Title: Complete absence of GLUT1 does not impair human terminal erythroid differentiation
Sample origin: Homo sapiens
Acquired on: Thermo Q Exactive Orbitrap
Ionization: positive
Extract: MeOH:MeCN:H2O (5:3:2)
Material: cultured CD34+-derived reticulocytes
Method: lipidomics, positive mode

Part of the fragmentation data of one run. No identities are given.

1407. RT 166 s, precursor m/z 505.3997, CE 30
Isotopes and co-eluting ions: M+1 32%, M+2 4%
Strong (> 30 %): m/z 59.0613
Weak (≤ 5 %): m/z 89.1037, 115.9213, 109.9957, 57.0085, 55.0779

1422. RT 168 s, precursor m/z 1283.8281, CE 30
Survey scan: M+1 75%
Strong (> 30 %): m/z 92.1044
Medium (5–30 %): m/z 618.0042, 451.6718, 1036.3815, 701.3796, 407.0777, 534.7855, 116.0237

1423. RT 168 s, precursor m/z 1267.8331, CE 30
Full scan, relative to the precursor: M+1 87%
Strong (> 30 %): m/z 92.1048, 818.1019, 683.1071, 425.3703, 496.4621, 92.0995

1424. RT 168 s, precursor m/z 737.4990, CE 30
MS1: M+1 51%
Strong (> 30 %): m/z 59.0612, 92.1040
Medium (5–30 %): m/z 447.9002, 729.7971, 331.8381, 143.0122, 401.4496, 62.8986

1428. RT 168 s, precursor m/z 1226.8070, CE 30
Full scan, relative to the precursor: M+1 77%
Strong (> 30 %): m/z 259.1698, 92.1024, 203.1067
Medium (5–30 %): m/z 527.7037

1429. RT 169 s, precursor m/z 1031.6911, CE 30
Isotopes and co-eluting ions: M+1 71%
Strong (> 30 %): m/z 796.7208, 883.2510, 718.9910, 143.8200

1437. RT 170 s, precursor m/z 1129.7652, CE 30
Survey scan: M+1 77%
Strong (> 30 %): m/z 339.8519, 554.1812, 217.9712, 314.7293

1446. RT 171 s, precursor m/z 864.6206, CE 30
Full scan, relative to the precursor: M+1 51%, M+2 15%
Strong (> 30 %): m/z 184.0733
Weak (≤ 5 %): m/z 86.0969, 92.1036, 679.5601, 393.3350, 806.5690, 125.0003, 81.0704, 91.0549, 95.0862

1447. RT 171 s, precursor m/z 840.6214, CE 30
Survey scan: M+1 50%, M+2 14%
Strong (> 30 %): m/z 184.0733
Weak (≤ 5 %): m/z 86.0971, 125.0001, 782.5594, 92.1056, 92.0998, 655.5530, 104.1075, 185.0776, 60.0817

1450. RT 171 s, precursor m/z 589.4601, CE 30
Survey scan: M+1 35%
Strong (> 30 %): m/z 59.0612
Medium (5–30 %): m/z 227.3448, 307.3746, 416.4673, 72.1827, 150.4693, 181.4614, 144.3906, 84.6365, 57.2520

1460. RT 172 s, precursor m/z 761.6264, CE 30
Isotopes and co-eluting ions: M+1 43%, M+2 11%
Strong (> 30 %): m/z 184.0732, 92.1044
Medium (5–30 %): m/z 59.0613, 430.1264, 137.0314, 67.0732, 77.0983, 86.0966, 172.0794, 334.8130

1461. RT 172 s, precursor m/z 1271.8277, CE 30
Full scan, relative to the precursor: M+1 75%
Strong (> 30 %): m/z 92.1017, 417.1175, 209.9612, 461.5533, 121.9931

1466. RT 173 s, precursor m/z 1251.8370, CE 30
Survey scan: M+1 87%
Strong (> 30 %): m/z 92.1039, 1225.7972
Medium (5–30 %): m/z 530.8080, 105.9416, 145.9000, 94.1213

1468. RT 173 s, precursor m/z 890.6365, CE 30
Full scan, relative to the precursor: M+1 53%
Strong (> 30 %): m/z 184.0732
Medium (5–30 %): m/z 86.0970, 92.1043
Weak (≤ 5 %): m/z 705.5797, 302.7757, 91.0547, 441.7525, 621.0514, 254.8952, 78.9264

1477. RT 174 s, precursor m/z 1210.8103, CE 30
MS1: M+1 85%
Strong (> 30 %): m/z 259.1691
Medium (5–30 %): m/z 203.1070, 219.1752, 92.1019
Weak (≤ 5 %): m/z 415.1743, 471.2383, 188.0835, 217.1580, 527.2952, 520.0695

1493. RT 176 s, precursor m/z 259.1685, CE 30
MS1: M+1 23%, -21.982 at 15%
Strong (> 30 %): m/z 175.9856, 92.1037, 116.9723
Medium (5–30 %): m/z 157.9749, 71.0862, 160.0805, 62.8922

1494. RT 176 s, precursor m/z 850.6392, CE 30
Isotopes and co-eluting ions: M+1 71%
Strong (> 30 %): m/z 184.0731
Medium (5–30 %): m/z 92.1044, 809.0992, 186.9022, 147.8718

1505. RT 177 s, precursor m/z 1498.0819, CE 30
Strong (> 30 %): m/z 184.0731
Medium (5–30 %): m/z 253.4320, 434.7907, 826.4219, 113.2715

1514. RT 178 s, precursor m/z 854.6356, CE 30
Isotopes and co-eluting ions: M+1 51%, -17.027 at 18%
Strong (> 30 %): m/z 184.0732
Weak (≤ 5 %): m/z 92.1040, 523.0301, 83.9619

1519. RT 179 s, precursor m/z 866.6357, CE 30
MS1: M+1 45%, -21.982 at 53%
Strong (> 30 %): m/z 184.0733
Medium (5–30 %): m/z 92.1055
Weak (≤ 5 %): m/z 86.0969, 398.8019, 746.5848, 619.0613, 137.9048, 313.2997, 141.8915, 87.0584

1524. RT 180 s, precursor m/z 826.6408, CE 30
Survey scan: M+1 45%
Strong (> 30 %): m/z 184.0732
Weak (≤ 5 %): m/z 86.0971, 92.1046, 768.5881, 125.0000, 92.0989, 60.0816, 104.1075

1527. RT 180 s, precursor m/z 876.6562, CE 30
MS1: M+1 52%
Strong (> 30 %): m/z 184.0734
Medium (5–30 %): m/z 92.1043, 86.0970, 526.1461, 770.3461, 96.9537
Weak (≤ 5 %): m/z 130.1091

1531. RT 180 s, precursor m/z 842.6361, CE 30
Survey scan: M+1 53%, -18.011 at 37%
Strong (> 30 %): m/z 184.0732
Medium (5–30 %): m/z 92.1018, 86.0970, 784.5793
Weak (≤ 5 %): m/z 125.0007, 429.4445, 310.1796, 426.1103, 418.6923, 359.0760

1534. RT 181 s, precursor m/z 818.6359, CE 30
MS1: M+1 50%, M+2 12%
Strong (> 30 %): m/z 184.0732
Medium (5–30 %): m/z 86.0970
Weak (≤ 5 %): m/z 124.9999, 760.5857, 60.0817

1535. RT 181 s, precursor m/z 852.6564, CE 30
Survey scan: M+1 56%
Strong (> 30 %): m/z 184.0732
Medium (5–30 %): m/z 86.0970
Weak (≤ 5 %): m/z 125.0000, 794.6124, 104.1074, 60.0815

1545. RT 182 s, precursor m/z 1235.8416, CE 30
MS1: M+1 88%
Strong (> 30 %): m/z 92.1034, 972.8653
Medium (5–30 %): m/z 378.1377, 399.3060, 177.9864

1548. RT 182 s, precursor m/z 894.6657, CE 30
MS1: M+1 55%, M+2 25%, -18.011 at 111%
Strong (> 30 %): m/z 184.0728
Medium (5–30 %): m/z 92.1040, 518.9449, 300.8907, 132.1212, 114.9855

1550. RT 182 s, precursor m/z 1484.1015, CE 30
Strong (> 30 %): m/z 1284.7180, 1378.6263, 561.3492, 598.9364, 328.1950

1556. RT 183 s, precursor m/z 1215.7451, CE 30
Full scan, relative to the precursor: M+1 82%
Strong (> 30 %): m/z 400.8999, 137.1387, 250.2697

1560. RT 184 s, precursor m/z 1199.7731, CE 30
Strong (> 30 %): m/z 1054.2317, 241.8035, 625.1213, 746.6393, 800.7867, 113.1215, 382.7867, 92.1052
